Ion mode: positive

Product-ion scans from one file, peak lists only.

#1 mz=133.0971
peak 97.1961 43.5
peak 84.8293 22.3
peak 70.0651 100.0
peak 69.8824 82.8
peak 66.8654 28.1
peak 59.7476 20.3

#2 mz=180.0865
peak 165.1099 20.8
peak 162.1009 19.7
peak 157.9481 45.7
peak 138.0526 84.5
peak 137.9869 32.4
peak 116.9664 30.5
peak 114.9710 24.0
peak 85.0285 36.3
peak 80.9450 100.0

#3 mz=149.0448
peak 149.0444 17.2
peak 144.9604 5.0
peak 139.9823 30.0
peak 138.9870 5.2
peak 133.0135 7.3
peak 121.0393 21.3
peak 121.0283 33.5
peak 116.9659 100.0
peak 115.9698 6.9
peak 98.9553 26.1
peak 93.0369 37.4
peak 91.0573 65.3
peak 80.9449 86.7
peak 75.0260 63.4
peak 73.0468 88.2
peak 70.0947 7.5
peak 65.0386 64.4
peak 61.0107 19.0

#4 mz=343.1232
peak 343.1234 100.0
peak 325.1122 22.1
peak 321.0304 24.0
peak 317.0365 10.9
peak 293.0352 74.3
peak 282.3129 12.2
peak 219.0714 97.3
peak 191.0758 15.9
peak 139.9823 12.6
peak 69.8966 66.6

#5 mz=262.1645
peak 246.1704 2.7
peak 226.8935 19.1
peak 226.2033 2.6
peak 224.8981 63.5
peak 223.9009 2.5
peak 214.9138 12.1
peak 208.8841 5.7
peak 196.9325 7.3
peak 196.9040 72.3
peak 195.9078 2.8
peak 180.8878 26.3
peak 90.0300 2.6
peak 76.9020 2.9
peak 72.9371 9.9
peak 70.0651 100.0
peak 69.8936 16.7
peak 69.8846 15.0
peak 53.8996 3.4

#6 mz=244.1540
peak 221.8934 31.6
peak 203.8840 55.8
peak 195.1052 9.4
peak 194.1169 22.7
peak 189.9038 12.1
peak 188.8962 7.9
peak 150.0435 9.8
peak 143.0594 8.1
peak 138.9888 8.1
peak 119.1025 8.6
peak 79.0213 8.3
peak 69.8919 97.4
peak 69.8816 41.5
peak 60.9456 10.0
peak 55.9349 100.0
peak 55.0654 8.4

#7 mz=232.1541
peak 222.9038 85.3
peak 212.9187 43.7
peak 209.8962 6.5
peak 196.0910 6.1
peak 195.1040 5.6
peak 194.9429 5.4
peak 194.9092 100.0
peak 189.1284 4.5
peak 177.0267 4.1
peak 173.0970 4.4
peak 91.0543 27.3
peak 87.8950 4.3
peak 69.8959 21.6
peak 69.8825 26.4

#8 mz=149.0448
peak 149.0447 6.6
peak 144.9612 10.5
peak 139.9822 30.6
peak 138.9867 2.7
peak 133.0139 4.6
peak 121.0287 4.6
peak 116.9663 81.4
peak 115.9701 7.1
peak 98.9557 26.6
peak 93.0369 13.5
peak 91.0575 21.3
peak 80.9452 100.0
peak 79.9489 8.9
peak 75.0262 25.5
peak 73.0469 30.8
peak 65.0388 7.0
peak 63.9425 6.3
peak 61.0107 5.8

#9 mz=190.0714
peak 173.9184 2.5
peak 169.0348 34.2
peak 167.0547 7.5
peak 151.0241 21.4
peak 149.0450 5.2
peak 144.9607 9.9
peak 139.9822 37.6
peak 116.9662 59.0
peak 115.9700 5.8
peak 98.9557 29.6
peak 97.9592 2.1
peak 80.9451 100.0
peak 79.9488 8.9
peak 75.0259 2.0
peak 73.0467 5.7
peak 69.8945 9.0

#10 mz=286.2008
peak 276.8750 16.4
peak 196.0896 16.4
peak 195.1375 22.6
peak 194.1167 9.5
peak 174.9616 42.2
peak 139.0056 100.0
peak 129.0104 20.7
peak 89.0520 9.9
peak 75.0229 9.9
peak 69.8892 71.5

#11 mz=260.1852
peak 238.0554 30.2
peak 222.9030 100.0
peak 211.9965 13.2
peak 204.8932 15.1
peak 196.0910 18.3
peak 194.9426 24.5
peak 194.9084 15.0
peak 139.0757 16.6
peak 107.1043 19.2
peak 69.8890 77.7
